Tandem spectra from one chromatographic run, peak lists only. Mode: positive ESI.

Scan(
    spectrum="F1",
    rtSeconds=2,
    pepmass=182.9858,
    ms2=[(80.0505, 16), (88.9354, 15), (97.9687, 100), (98.9647, 25), (99.9326, 13), (101.0228, 13), (113.9638, 36), (114.9664, 16), (116.9711, 35), (118.9418, 20), (126.9670, 16), (130.9694, 15), (136.9517, 22), (158.9515, 14)]
)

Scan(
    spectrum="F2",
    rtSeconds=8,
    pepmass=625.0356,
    ms2=[(331.9518, 3), (393.9683, 4), (413.9754, 3), (455.9862, 4), (475.9923, 4), (477.9882, 7), (540.0045, 17), (541.0064, 4), (558.0160, 7), (622.0279, 100), (623.0303, 33)]
)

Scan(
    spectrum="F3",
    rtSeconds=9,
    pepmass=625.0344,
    ms2=[(393.9688, 5), (413.9753, 3), (415.9721, 3), (455.9869, 3), (475.9916, 4), (477.9884, 7), (540.0061, 17), (541.0066, 5), (558.0154, 6), (622.0281, 100), (623.0320, 38)]
)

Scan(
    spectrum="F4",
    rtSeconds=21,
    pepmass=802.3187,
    ms2=[(118.0868, 100), (119.0894, 8), (145.0500, 4), (163.0600, 5), (268.9447, 18), (280.1354, 4), (298.1494, 3), (460.2016, 19), (461.2073, 5)]
)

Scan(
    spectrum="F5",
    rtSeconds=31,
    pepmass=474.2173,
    ms2=[(86.0985, 36), (87.0995, 5), (130.0509, 8), (132.1017, 100), (133.1047, 14), (136.0759, 4), (192.0645, 4), (212.1059, 4), (226.0742, 5), (238.0717, 7), (240.1064, 8), (256.0787, 7), (258.1189, 6), (274.0926, 5)]
)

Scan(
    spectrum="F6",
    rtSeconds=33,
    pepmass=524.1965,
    ms2=[(91.0547, 3), (119.0498, 7), (123.0440, 16), (136.0757, 74), (137.0795, 7), (147.0442, 15), (165.0546, 99), (166.0562, 10), (182.0808, 100), (183.0832, 14)]
)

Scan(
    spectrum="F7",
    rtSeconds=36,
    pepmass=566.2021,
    ms2=[(119.0507, 17), (123.0431, 22), (136.0750, 91), (137.0766, 16), (147.0436, 21), (165.0541, 100), (182.0799, 86), (264.0661, 38), (265.0715, 22), (282.0851, 23), (385.1237, 29), (401.1042, 30), (403.1349, 31), (404.1328, 30)]
)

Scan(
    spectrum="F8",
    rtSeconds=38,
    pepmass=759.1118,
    ms2=[(121.0651, 41), (122.0675, 4), (138.0907, 14), (182.0817, 3), (396.0784, 3), (540.0033, 4), (622.0283, 100), (623.0316, 14)]
)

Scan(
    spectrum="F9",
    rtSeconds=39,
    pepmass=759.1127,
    ms2=[(121.0644, 41), (122.0682, 4), (138.0912, 21), (139.0928, 3), (182.0817, 4), (540.0099, 5), (622.0276, 100), (623.0304, 20), (624.0338, 3)]
)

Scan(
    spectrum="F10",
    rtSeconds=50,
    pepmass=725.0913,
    ms2=[(86.0607, 4), (87.0482, 6), (104.0714, 31), (105.0744, 6), (540.0021, 6), (622.0267, 100), (623.0315, 17)]
)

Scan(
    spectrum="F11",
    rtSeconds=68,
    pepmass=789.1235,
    ms2=[(151.0751, 77), (152.0566, 5), (152.0766, 9), (168.1015, 17), (346.0544, 3), (540.0063, 4), (622.0280, 100), (623.0320, 13)]
)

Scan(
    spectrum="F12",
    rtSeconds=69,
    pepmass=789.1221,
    ms2=[(119.0523, 3), (151.0754, 78), (152.0577, 7), (152.0785, 7), (168.1013, 20), (346.0533, 4), (540.0021, 3), (622.0278, 100), (623.0334, 14), (624.0464, 3)]
)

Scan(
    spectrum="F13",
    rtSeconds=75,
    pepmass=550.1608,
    ms2=[(120.0809, 35), (152.0548, 15), (166.0835, 14), (176.0148, 36), (220.0055, 27), (222.0189, 46), (238.0157, 34), (321.0661, 20), (339.0758, 40), (367.0703, 37), (368.0725, 14), (385.0828, 100), (386.0846, 42), (387.0836, 13)]
)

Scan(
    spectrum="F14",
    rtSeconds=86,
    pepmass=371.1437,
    ms2=[(81.0355, 28), (120.0412, 23), (120.0820, 58), (132.0427, 27), (136.0757, 68), (146.0596, 59), (163.0850, 21), (166.0861, 33), (174.0536, 30), (192.0654, 100), (198.0587, 29), (209.0916, 37), (223.1472, 24), (270.0770, 37)]
)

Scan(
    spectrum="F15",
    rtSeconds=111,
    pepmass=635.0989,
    ms2=[(112.0514, 46), (136.0610, 100), (176.9954, 31), (226.0778, 17), (274.9679, 14), (312.0486, 82), (312.1545, 10), (314.0493, 14), (325.0941, 10), (389.0005, 19), (410.0312, 24), (524.0535, 99), (525.0662, 35), (526.0549, 10)]
)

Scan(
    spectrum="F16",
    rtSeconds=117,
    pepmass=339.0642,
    ms2=[(89.9396, 9), (97.0331, 8), (99.0956, 8), (114.0553, 7), (116.0739, 12), (119.0882, 9), (120.0850, 9), (129.1044, 9), (136.0616, 100), (137.0708, 8), (160.0611, 10), (171.9829, 7), (178.0617, 9), (292.6931, 8)]
)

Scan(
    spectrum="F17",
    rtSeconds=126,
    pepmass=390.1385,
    ms2=[(107.0498, 3), (110.0679, 4), (111.0483, 4), (135.0420, 13), (136.0474, 3), (145.0285, 16), (149.0204, 4), (163.0384, 100), (164.0433, 12), (164.0963, 4), (165.0513, 3), (181.1018, 3), (244.0188, 3), (283.0115, 3)]
)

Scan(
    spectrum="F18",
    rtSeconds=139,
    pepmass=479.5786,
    ms2=[(97.0285, 31), (97.0674, 12), (112.0508, 100), (112.1470, 10), (113.0479, 11), (130.0499, 15), (136.0630, 67), (137.0620, 18), (163.0408, 13), (193.0469, 11), (212.9714, 10), (231.0375, 12), (306.0481, 15), (324.1984, 11)]
)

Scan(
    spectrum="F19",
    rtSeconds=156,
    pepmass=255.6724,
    ms2=[(84.0844, 33), (86.0989, 13), (93.0440, 10), (97.9707, 11), (110.0719, 100), (110.0993, 12), (111.0752, 15), (129.1021, 11), (133.0333, 10), (155.0106, 10), (156.0770, 88), (157.0795, 16), (179.0954, 10), (185.0296, 12)]
)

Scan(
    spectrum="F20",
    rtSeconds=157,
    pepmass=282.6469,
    ms2=[(103.0578, 16), (112.0870, 12), (120.0824, 20), (121.0884, 11), (130.0493, 15), (131.0489, 32), (137.0798, 16), (150.0770, 100), (151.0873, 10), (153.0711, 10), (190.0999, 10), (195.0766, 29), (254.1205, 16), (271.1453, 12)]
)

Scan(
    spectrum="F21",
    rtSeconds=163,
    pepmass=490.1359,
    ms2=[(86.1118, 6), (111.0485, 7), (136.0442, 9), (139.0422, 7), (145.0275, 12), (163.0389, 100), (164.0410, 17), (168.0784, 6), (179.0493, 7), (212.0758, 6), (257.1238, 10), (290.1170, 8), (481.8577, 6), (487.1367, 10)]
)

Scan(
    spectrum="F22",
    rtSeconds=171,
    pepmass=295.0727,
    ms2=[(94.0381, 4), (95.0240, 16), (97.0299, 25), (98.0327, 4), (110.0363, 11), (112.0508, 82), (113.0519, 8), (119.0990, 5), (129.1028, 4), (135.0300, 43), (149.0479, 7), (152.0563, 100), (153.0429, 10), (166.0687, 8)]
)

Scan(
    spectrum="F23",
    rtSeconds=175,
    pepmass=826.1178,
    ms2=[(188.0703, 45), (189.0742, 5), (205.0965, 20), (206.0984, 3), (622.0287, 100), (623.0310, 15)]
)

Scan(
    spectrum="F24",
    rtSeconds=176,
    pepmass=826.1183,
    ms2=[(188.0703, 39), (189.0736, 5), (205.0966, 18), (622.0286, 100), (623.0302, 13)]
)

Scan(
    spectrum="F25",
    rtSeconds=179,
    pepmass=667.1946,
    ms2=[(112.0491, 23), (130.0635, 30), (188.0690, 63), (217.0272, 18), (219.1373, 20), (259.0179, 24), (277.0268, 32), (332.0318, 43), (401.0791, 24), (446.0782, 43), (447.0820, 20), (463.1077, 100), (464.1078, 31), (465.1125, 25)]
)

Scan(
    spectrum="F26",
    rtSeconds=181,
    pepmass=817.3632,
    ms2=[(146.0590, 4), (159.0938, 4), (188.0701, 63), (189.0743, 10), (205.0964, 100), (206.0997, 18), (207.1033, 3), (409.1865, 6)]
)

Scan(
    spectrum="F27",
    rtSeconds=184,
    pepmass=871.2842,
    ms2=[(188.0704, 36), (205.0957, 16), (215.0221, 8), (277.0258, 13), (332.0610, 8), (334.0696, 11), (446.0718, 18), (461.1096, 18), (462.1029, 11), (463.1018, 100), (464.1054, 29), (465.1053, 20), (466.0954, 9), (467.1100, 14)]
)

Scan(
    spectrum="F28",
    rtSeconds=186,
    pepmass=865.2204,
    ms2=[(136.0614, 91), (142.0661, 16), (152.0569, 20), (188.0706, 77), (205.0965, 98), (206.1024, 27), (216.0873, 36), (332.0764, 100), (333.0858, 23), (348.0713, 14), (510.0743, 22), (661.1143, 15), (723.1630, 18), (724.1714, 17)]
)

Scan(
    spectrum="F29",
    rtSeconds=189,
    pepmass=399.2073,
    ms2=[(125.0759, 3), (126.9665, 3), (132.0807, 6), (136.0631, 3), (144.0782, 10), (145.0814, 4), (146.0585, 19), (147.0627, 3), (159.0886, 4), (178.0529, 3), (188.0691, 100), (189.0728, 12), (190.0711, 4), (205.0975, 11)]
)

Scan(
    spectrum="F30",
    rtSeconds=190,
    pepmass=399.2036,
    ms2=[(113.9659, 8), (118.0636, 7), (130.0656, 7), (132.0795, 8), (146.0581, 38), (147.0621, 19), (159.0884, 7), (170.0563, 16), (188.0670, 100), (189.0717, 10), (196.0728, 8), (205.0925, 30), (213.1256, 7), (310.9505, 7)]
)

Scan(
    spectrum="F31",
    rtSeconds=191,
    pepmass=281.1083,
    ms2=[(80.0496, 10), (82.9792, 10), (98.9540, 8), (119.0153, 10), (121.0244, 17), (137.0251, 8), (138.9603, 7), (146.0599, 10), (146.9384, 8), (149.9730, 8), (165.0177, 11), (188.0662, 7), (193.0118, 100), (264.0758, 10)]
)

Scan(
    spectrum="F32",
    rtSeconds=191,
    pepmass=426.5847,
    ms2=[(110.0712, 100), (111.0761, 21), (112.0488, 24), (129.1013, 45), (130.1018, 23), (139.0941, 32), (146.0639, 28), (155.0908, 32), (164.1149, 19), (188.0658, 37), (189.0762, 30), (198.0847, 19), (221.1071, 24), (348.8530, 24)]
)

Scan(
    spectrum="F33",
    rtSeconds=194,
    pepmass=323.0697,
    ms2=[(93.0472, 9), (110.0709, 21), (129.0998, 9), (130.0801, 9), (135.0285, 13), (136.0625, 100), (137.0667, 14), (139.0992, 10), (153.1018, 9), (188.0698, 13), (214.0989, 9), (237.1282, 8), (262.0702, 9), (310.1625, 8)]
)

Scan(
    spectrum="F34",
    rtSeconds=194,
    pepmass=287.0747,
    ms2=[(94.0403, 5), (95.0241, 8), (97.0294, 9), (112.0508, 83), (113.0536, 4), (118.0702, 4), (119.0352, 10), (136.0618, 100), (137.0626, 9), (146.0596, 9), (188.0724, 6)]
)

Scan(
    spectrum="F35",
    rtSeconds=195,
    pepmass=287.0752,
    ms2=[(84.0833, 13), (95.0246, 10), (97.0291, 22), (98.9889, 12), (112.0508, 100), (119.0331, 15), (128.0539, 12), (129.1091, 17), (135.8390, 12), (136.0614, 86), (144.0799, 11), (146.0601, 34), (188.0698, 82), (189.0722, 23)]
)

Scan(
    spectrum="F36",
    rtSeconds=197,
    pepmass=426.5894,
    ms2=[(81.0446, 15), (110.0714, 100), (111.0752, 23), (112.0526, 19), (128.0832, 16), (129.1017, 31), (155.0916, 24), (166.0615, 46), (188.0710, 24), (209.1360, 24), (237.1330, 18), (248.1131, 20), (266.1198, 21), (336.8671, 15)]
)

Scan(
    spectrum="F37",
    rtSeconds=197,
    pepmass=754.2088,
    ms2=[(98.0318, 7), (112.0505, 100), (129.0571, 8), (188.0731, 7), (189.0763, 7), (205.0954, 10), (212.1049, 9), (227.0825, 9), (245.0952, 8), (520.0162, 7), (550.1174, 11), (622.0350, 24), (623.0398, 9), (706.1429, 9)]
)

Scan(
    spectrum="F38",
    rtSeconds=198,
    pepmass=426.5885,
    ms2=[(110.0715, 100), (111.0768, 10), (112.0511, 15), (112.0865, 13), (129.1029, 30), (155.0940, 35), (171.1478, 11), (176.0828, 10), (181.0591, 12), (185.1082, 12), (188.0746, 9), (220.1191, 11), (266.1170, 15), (339.6989, 10)]
)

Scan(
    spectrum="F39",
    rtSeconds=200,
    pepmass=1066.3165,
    ms2=[(121.0285, 100), (179.0474, 22), (189.0324, 12), (249.0745, 12), (267.0858, 29), (271.0599, 10), (283.0803, 31), (289.0701, 30), (290.0780, 16), (308.0896, 79), (309.0934, 11), (315.0621, 11), (454.1458, 21), (1066.3134, 12)]
)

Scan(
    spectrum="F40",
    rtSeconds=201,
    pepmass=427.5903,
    ms2=[(95.0265, 3), (97.0293, 18), (101.0753, 3), (110.0720, 13), (112.0508, 100), (113.0524, 6), (129.1008, 4), (155.0928, 3), (220.1102, 3)]
)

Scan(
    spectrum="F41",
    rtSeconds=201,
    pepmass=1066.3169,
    ms2=[(121.0282, 90), (139.0385, 19), (179.0494, 44), (189.0306, 26), (233.0593, 20), (267.0872, 33), (283.0785, 28), (289.0686, 32), (290.0778, 21), (308.0899, 100), (315.0617, 29), (454.1473, 22), (920.2570, 16), (1066.3236, 15)]
)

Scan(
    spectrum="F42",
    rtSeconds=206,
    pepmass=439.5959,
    ms2=[(95.0262, 8), (97.0307, 15), (97.0482, 4), (112.0510, 100), (113.0560, 4), (136.0615, 71), (137.0661, 11), (226.0804, 7), (250.0925, 9), (306.0450, 3), (348.0698, 5)]
)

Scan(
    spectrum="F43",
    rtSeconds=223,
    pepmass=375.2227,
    ms2=[(110.0710, 29), (115.0780, 18), (129.1043, 22), (130.0530, 28), (136.0787, 34), (141.1016, 21), (147.0750, 28), (159.1120, 100), (163.0414, 32), (187.1076, 58), (214.0652, 19), (225.0971, 19), (260.1607, 25), (323.1432, 18)]
)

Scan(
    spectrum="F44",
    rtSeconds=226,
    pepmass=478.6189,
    ms2=[(110.0714, 100), (129.1024, 56), (136.0602, 30), (148.0643, 15), (153.0579, 14), (155.0915, 21), (156.0993, 16), (196.0119, 14), (209.1376, 18), (225.1728, 16), (237.1342, 16), (365.2011, 17), (468.2373, 14), (471.7710, 17)]
)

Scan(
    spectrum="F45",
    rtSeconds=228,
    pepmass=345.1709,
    ms2=[(110.0716, 100), (129.1003, 12), (136.0739, 14), (156.0746, 14), (176.0806, 15), (194.0874, 11), (195.0870, 13), (201.1037, 13), (207.1234, 14), (221.1018, 43), (249.0976, 12), (267.1086, 10), (269.1597, 11), (274.1285, 10)]
)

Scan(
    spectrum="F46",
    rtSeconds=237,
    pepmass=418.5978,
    ms2=[(84.0468, 32), (84.0826, 60), (86.0981, 41), (110.0739, 42), (112.0847, 63), (129.1022, 100), (131.1177, 36), (171.1479, 76), (181.0588, 44), (185.1658, 61), (186.1235, 36), (222.1126, 53), (342.2162, 35), (359.2358, 41)]
)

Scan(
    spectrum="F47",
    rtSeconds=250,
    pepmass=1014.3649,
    ms2=[(125.0590, 5), (142.0859, 31), (160.0965, 63), (161.0981, 9), (175.0401, 4), (207.0645, 100), (208.0667, 16), (322.1482, 21), (323.1499, 6), (351.1067, 6), (369.1158, 19), (370.1162, 7), (531.1672, 6), (1014.3681, 22)]
)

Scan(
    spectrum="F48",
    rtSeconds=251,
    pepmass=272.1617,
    ms2=[(84.0825, 17), (89.0404, 27), (110.0676, 25), (117.0343, 17), (123.0455, 54), (126.1300, 30), (135.0459, 79), (163.0400, 100), (164.0401, 18), (164.0685, 17), (165.0491, 34), (169.1035, 16), (177.0540, 16), (222.1116, 68)]
)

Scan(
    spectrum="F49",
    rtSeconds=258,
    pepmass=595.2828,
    ms2=[(110.0709, 16), (120.0807, 32), (129.1024, 39), (130.0499, 28), (136.0749, 17), (163.0380, 100), (164.0485, 17), (175.1123, 21), (200.1354, 20), (271.0576, 60), (287.0533, 33), (287.0835, 26), (377.0776, 21), (590.3216, 24)]
)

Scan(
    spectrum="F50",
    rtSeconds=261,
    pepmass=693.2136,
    ms2=[(84.0820, 4), (129.1013, 5), (147.0443, 10), (186.0887, 3), (275.0883, 4), (304.1643, 4), (368.0749, 6), (385.1013, 100), (386.1050, 23), (387.1113, 6), (475.1598, 4), (547.1548, 6), (547.2799, 5), (693.2119, 15)]
)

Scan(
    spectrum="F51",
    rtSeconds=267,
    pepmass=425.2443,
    ms2=[(84.0825, 19), (86.0981, 27), (120.0808, 26), (129.1028, 100), (130.0488, 24), (147.0768, 24), (182.1308, 13), (183.1124, 16), (195.1124, 15), (200.1379, 19), (205.0954, 16), (207.1120, 42), (222.1214, 17), (276.1694, 22)]
)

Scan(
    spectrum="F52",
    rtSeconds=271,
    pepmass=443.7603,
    ms2=[(110.0722, 22), (127.0868, 7), (129.1023, 35), (136.0754, 24), (141.1018, 12), (145.0278, 25), (156.0773, 49), (169.0982, 11), (177.0542, 100), (186.1225, 23), (269.1595, 13), (270.1790, 8), (292.1626, 8), (405.2466, 7)]
)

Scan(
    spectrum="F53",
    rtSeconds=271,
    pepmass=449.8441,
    ms2=[(107.0480, 4), (120.0814, 3), (121.0286, 4), (129.1022, 10), (136.0761, 4), (149.0237, 25), (153.0159, 5), (187.1425, 3), (215.0688, 44), (216.0734, 6), (243.0656, 100), (244.0676, 14), (271.0591, 54), (272.0624, 10)]
)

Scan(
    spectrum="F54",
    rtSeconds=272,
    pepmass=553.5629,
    ms2=[(84.0817, 23), (86.0989, 39), (129.1024, 100), (163.0715, 59), (173.1275, 28), (183.1133, 27), (187.1441, 44), (201.1218, 43), (226.1546, 28), (227.1029, 32), (229.1192, 25), (240.1324, 24), (243.0632, 38), (271.0596, 29)]
)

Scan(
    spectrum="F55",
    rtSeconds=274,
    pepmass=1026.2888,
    ms2=[(121.0268, 95), (147.0437, 100), (169.0505, 26), (214.0507, 21), (249.0852, 22), (257.0753, 20), (258.0426, 23), (271.0566, 39), (283.0593, 35), (289.0695, 37), (293.1006, 96), (301.0671, 24), (413.1214, 41), (420.0986, 23)]
)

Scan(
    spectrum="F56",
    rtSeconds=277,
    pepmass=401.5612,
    ms2=[(84.0832, 23), (110.0717, 56), (113.0708, 37), (119.0505, 18), (120.0791, 15), (129.1025, 100), (136.0759, 51), (156.0759, 91), (186.1259, 15), (197.1651, 13), (208.1086, 13), (226.1171, 19), (243.1423, 13), (269.1603, 22)]
)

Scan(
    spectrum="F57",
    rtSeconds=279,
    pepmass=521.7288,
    ms2=[(102.0557, 31), (110.0721, 43), (120.0806, 100), (129.1017, 65), (147.0430, 29), (147.0771, 40), (147.1102, 24), (157.0587, 32), (165.1024, 21), (185.0543, 26), (203.0671, 25), (260.1919, 21), (271.0613, 20), (276.1299, 20)]
)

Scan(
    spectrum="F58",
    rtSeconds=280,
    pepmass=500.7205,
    ms2=[(123.0439, 20), (130.0646, 18), (132.0804, 23), (157.1338, 30), (159.0919, 100), (160.0942, 20), (170.0599, 30), (175.1178, 18), (222.1116, 21), (227.0810, 15), (229.0933, 14), (244.1079, 14), (293.1851, 14), (400.1956, 20)]
)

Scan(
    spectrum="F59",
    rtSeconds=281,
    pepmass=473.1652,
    ms2=[(110.0719, 7), (112.1169, 6), (120.0779, 10), (123.0441, 9), (129.1019, 23), (133.0594, 7), (147.0437, 100), (148.0469, 22), (166.0637, 6), (183.1135, 7), (213.0893, 8), (222.1120, 15), (227.1736, 9), (293.1013, 24)]
)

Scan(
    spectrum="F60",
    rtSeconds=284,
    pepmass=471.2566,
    ms2=[(120.0798, 42), (129.1022, 100), (130.1064, 37), (131.0494, 30), (136.0740, 26), (147.0436, 25), (159.0755, 24), (177.0532, 32), (183.1118, 23), (209.0903, 27), (222.1113, 32), (226.1176, 40), (233.1316, 29), (302.1518, 26)]
)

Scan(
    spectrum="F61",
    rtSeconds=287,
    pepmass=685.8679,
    ms2=[(110.0713, 15), (129.1008, 12), (159.1130, 12), (173.1292, 19), (183.1154, 13), (185.0918, 12), (187.1077, 100), (188.1077, 14), (201.1235, 23), (213.0870, 9), (282.1792, 13), (302.1317, 12), (355.1704, 37), (622.0252, 33)]
)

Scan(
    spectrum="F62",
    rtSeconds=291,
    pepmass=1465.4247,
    ms2=[(271.0597, 20), (541.1125, 95), (542.1154, 26), (703.1661, 82), (704.1698, 31), (849.2234, 25), (865.2183, 26), (1011.2748, 48), (1012.2787, 29), (1157.3109, 27), (1158.3170, 17), (1173.3275, 29), (1174.3353, 23), (1465.4233, 100)]
)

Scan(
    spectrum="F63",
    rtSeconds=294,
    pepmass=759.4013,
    ms2=[(84.0831, 15), (129.1025, 40), (147.0760, 29), (226.1176, 11), (228.1335, 12), (246.1437, 16), (326.1714, 16), (341.1456, 17), (358.1701, 18), (627.8265, 13), (636.8322, 15), (683.3327, 14), (686.3657, 13), (759.4010, 100)]
)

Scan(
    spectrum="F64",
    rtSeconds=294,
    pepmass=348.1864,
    ms2=[(112.1126, 6), (123.0446, 100), (124.0474, 7), (129.1383, 4), (137.0598, 4), (165.0542, 14), (222.1124, 74), (223.1153, 9), (293.1857, 22), (294.1880, 3)]
)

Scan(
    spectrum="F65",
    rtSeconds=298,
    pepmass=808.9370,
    ms2=[(129.1023, 100), (136.0756, 37), (147.0432, 39), (211.1423, 29), (271.0609, 35), (287.0548, 25), (317.0684, 28), (323.0912, 27), (326.1826, 23), (457.2314, 25), (468.1249, 35), (533.3098, 30), (807.3972, 50), (808.9305, 75)]
)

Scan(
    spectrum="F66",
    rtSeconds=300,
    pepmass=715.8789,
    ms2=[(147.0422, 95), (157.1324, 69), (172.0732, 30), (183.1505, 28), (185.1282, 66), (186.1328, 25), (243.1062, 28), (271.0606, 100), (291.1714, 25), (293.1006, 39), (293.1834, 50), (314.1438, 25), (529.2970, 25), (530.3077, 36)]
)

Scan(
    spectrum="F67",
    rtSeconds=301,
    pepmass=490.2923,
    ms2=[(129.1010, 78), (147.0435, 51), (169.1314, 92), (170.1322, 23), (171.0761, 35), (183.1481, 66), (189.0856, 37), (197.1268, 100), (211.1406, 28), (226.1515, 92), (227.1602, 22), (271.0573, 45), (296.1222, 42), (328.2201, 81)]
)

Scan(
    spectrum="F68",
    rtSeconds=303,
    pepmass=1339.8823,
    ms2=[(271.0577, 100), (272.0608, 21), (273.0605, 3), (433.1080, 33), (434.1095, 8), (725.1993, 40), (726.2054, 19), (727.2051, 6), (887.2522, 53), (888.2551, 28), (889.2587, 10)]
)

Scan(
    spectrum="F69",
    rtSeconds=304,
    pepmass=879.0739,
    ms2=[(129.1016, 12), (147.0441, 9), (185.1622, 6), (271.0585, 100), (272.0613, 29), (289.0684, 10), (433.1120, 12), (725.2020, 17), (726.2054, 10), (792.4391, 7), (865.4733, 26), (865.9752, 27), (866.4780, 21), (866.9736, 7)]
)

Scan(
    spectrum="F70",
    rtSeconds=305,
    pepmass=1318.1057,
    ms2=[(271.0582, 100), (272.0620, 14), (293.0986, 17), (433.1072, 24), (434.1101, 10), (703.1788, 11), (725.2095, 25), (755.2122, 14), (865.4719, 30), (865.9756, 35), (866.4724, 28), (887.2618, 29), (888.2609, 21), (917.2615, 26)]
)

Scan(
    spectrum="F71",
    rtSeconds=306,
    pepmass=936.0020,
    ms2=[(177.0544, 33), (197.0905, 27), (215.1024, 49), (268.1292, 30), (271.0577, 95), (286.1381, 63), (317.0657, 100), (318.0734, 41), (357.1745, 59), (440.2102, 45), (441.2142, 25), (458.2213, 60), (553.2931, 40), (935.9976, 93)]
)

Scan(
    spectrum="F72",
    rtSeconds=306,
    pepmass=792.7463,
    ms2=[(84.0432, 21), (129.1039, 39), (173.1257, 24), (271.0593, 48), (276.1314, 24), (294.1767, 21), (325.1022, 31), (325.1838, 20), (337.1075, 47), (355.1139, 37), (482.2003, 21), (498.2711, 23), (523.2634, 23), (792.7497, 100)]
)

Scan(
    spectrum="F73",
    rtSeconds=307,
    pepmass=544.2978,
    ms2=[(86.0986, 22), (120.0827, 32), (129.1012, 100), (141.0677, 24), (166.0600, 22), (187.1480, 22), (201.1229, 35), (239.1481, 22), (247.1517, 21), (254.1273, 21), (254.1485, 26), (276.1738, 25), (326.1684, 24), (445.2428, 21)]
)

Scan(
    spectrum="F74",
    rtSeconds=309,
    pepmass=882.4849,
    ms2=[(121.0277, 3), (129.1014, 4), (147.0435, 8), (213.1592, 4), (271.0596, 32), (275.0915, 3), (289.0706, 10), (293.1017, 6), (433.1125, 5), (725.2047, 5), (872.4852, 10), (872.9885, 7), (873.4919, 5), (882.4825, 100)]
)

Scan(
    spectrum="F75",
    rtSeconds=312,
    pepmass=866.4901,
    ms2=[(866.4897, 100)]
)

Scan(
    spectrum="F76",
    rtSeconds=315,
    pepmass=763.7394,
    ms2=[(110.0718, 31), (129.1018, 28), (136.0763, 25), (147.1129, 17), (201.1230, 17), (346.7135, 43), (360.7025, 19), (446.7323, 100), (447.2337, 47), (447.7341, 30), (489.2765, 28), (503.2752, 36), (503.7817, 22), (555.3533, 17)]
)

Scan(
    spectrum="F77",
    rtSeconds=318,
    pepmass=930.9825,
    ms2=[(120.0799, 14), (147.0434, 13), (217.1314, 12), (245.1244, 12), (281.1233, 15), (293.1000, 12), (299.1323, 15), (317.0618, 26), (398.2023, 19), (616.3240, 31), (617.3246, 14), (821.9274, 15), (822.4200, 13), (930.9807, 100)]
)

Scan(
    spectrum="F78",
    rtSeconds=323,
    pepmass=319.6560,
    ms2=[(105.0325, 7), (112.1126, 7), (113.1155, 6), (123.0440, 100), (124.0483, 5), (137.0585, 18), (165.0545, 16), (221.1255, 7), (222.1101, 47), (223.1173, 13), (236.1259, 9), (265.1563, 6), (293.1862, 8), (310.2110, 11)]
)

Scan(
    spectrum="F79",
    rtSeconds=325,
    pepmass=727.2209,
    ms2=[(147.0438, 23), (271.0590, 100), (272.0620, 20), (273.0685, 4), (293.1003, 9), (725.2054, 3)]
)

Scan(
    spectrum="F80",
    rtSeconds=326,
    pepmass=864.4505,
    ms2=[(185.1636, 54), (199.1056, 25), (213.1588, 100), (214.1605, 15), (227.1011, 46), (326.1690, 25), (326.2414, 19), (556.3184, 22), (701.8311, 66), (702.3328, 46), (702.8314, 18), (758.3736, 31), (758.8738, 19), (864.4551, 28)]
)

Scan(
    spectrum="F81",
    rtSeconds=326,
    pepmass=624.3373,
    ms2=[(120.0807, 5), (129.1016, 5), (166.0851, 12), (185.1645, 4), (253.1165, 9), (326.1686, 5), (393.9685, 4), (455.9835, 3), (475.9876, 4), (477.9874, 5), (540.0036, 15), (558.0159, 7), (570.3228, 5), (622.0261, 100)]
)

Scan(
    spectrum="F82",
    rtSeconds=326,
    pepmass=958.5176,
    ms2=[(163.0388, 18), (171.1030, 15), (197.0930, 23), (215.1009, 21), (235.1663, 59), (268.1260, 33), (286.1368, 27), (369.1744, 18), (387.1888, 18), (452.2097, 43), (470.2223, 40), (563.2183, 18), (583.3065, 18), (958.5157, 100)]
)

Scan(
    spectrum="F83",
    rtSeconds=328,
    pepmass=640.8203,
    ms2=[(86.0968, 35), (129.1007, 100), (130.0479, 25), (147.0741, 26), (157.1318, 55), (183.1454, 24), (185.1261, 84), (200.1363, 25), (201.1217, 34), (229.1150, 32), (276.1668, 25), (298.2082, 39), (326.1662, 35), (358.1657, 25)]
)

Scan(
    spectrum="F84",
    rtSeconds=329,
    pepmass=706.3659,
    ms2=[(120.0792, 39), (205.1140, 16), (486.2498, 34), (486.7511, 16), (635.8210, 23), (655.3348, 20), (678.8442, 31), (679.3444, 15), (679.8514, 17), (680.1029, 16), (692.8393, 100), (693.3427, 77), (693.8444, 33), (706.3647, 31)]
)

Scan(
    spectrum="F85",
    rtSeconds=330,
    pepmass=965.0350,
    ms2=[(120.0783, 17), (129.1016, 30), (147.0386, 16), (147.1082, 18), (185.1261, 24), (186.1294, 21), (197.1247, 20), (221.1004, 23), (249.0994, 22), (298.2079, 55), (640.3947, 17), (841.9661, 18), (891.9964, 20), (965.0307, 100)]
)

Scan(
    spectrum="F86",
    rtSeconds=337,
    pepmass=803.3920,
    ms2=[(86.0990, 34), (110.0711, 22), (130.0650, 27), (147.0431, 23), (159.0916, 100), (170.0607, 32), (173.1271, 42), (201.1202, 36), (225.1237, 24), (242.1494, 18), (259.0940, 25), (315.1400, 29), (319.1105, 53), (364.1300, 21)]
)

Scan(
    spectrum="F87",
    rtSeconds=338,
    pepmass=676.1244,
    ms2=[(86.0981, 19), (136.0760, 55), (147.1138, 12), (185.1644, 100), (186.1678, 14), (199.1071, 69), (200.1099, 12), (201.1231, 24), (213.1595, 84), (227.1019, 99), (228.1051, 17), (326.1715, 38), (594.5617, 10), (595.0632, 13)]
)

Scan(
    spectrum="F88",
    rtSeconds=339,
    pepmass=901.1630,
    ms2=[(147.0473, 12), (185.1647, 54), (199.1070, 14), (213.1581, 100), (227.1023, 47), (326.1699, 17), (326.2416, 16), (792.4161, 26), (792.7512, 46), (793.0852, 28), (793.4206, 19), (830.4450, 24), (830.7823, 14), (901.1623, 40)]
)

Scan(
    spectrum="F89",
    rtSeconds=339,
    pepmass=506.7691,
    ms2=[(110.0729, 37), (120.0814, 100), (129.1021, 32), (130.0648, 49), (132.1007, 37), (159.0916, 51), (169.1345, 31), (183.1484, 40), (186.1280, 40), (214.1168, 34), (326.1660, 49), (429.2213, 38), (429.7155, 34), (457.2007, 45)]
)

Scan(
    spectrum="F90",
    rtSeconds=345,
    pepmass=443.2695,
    ms2=[(129.0543, 3), (398.3412, 100), (399.3440, 28), (400.3468, 5)]
)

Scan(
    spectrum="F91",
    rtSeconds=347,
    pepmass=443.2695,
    ms2=[(85.0293, 3), (129.0544, 4), (398.3409, 100), (399.3437, 28), (400.3450, 4)]
)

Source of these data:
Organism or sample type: Solanum tuberosum
Instrument: maXis Impact
Preparation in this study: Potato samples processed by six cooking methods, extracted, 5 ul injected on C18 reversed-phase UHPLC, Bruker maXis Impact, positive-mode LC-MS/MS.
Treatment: Microwaved
Strain: Mountain Rose
Flesh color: Red
Method: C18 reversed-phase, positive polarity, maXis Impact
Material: potato tuber
Study: Potato Metabolites - C18-LC-MS/MS - Positive Polarity
Accession: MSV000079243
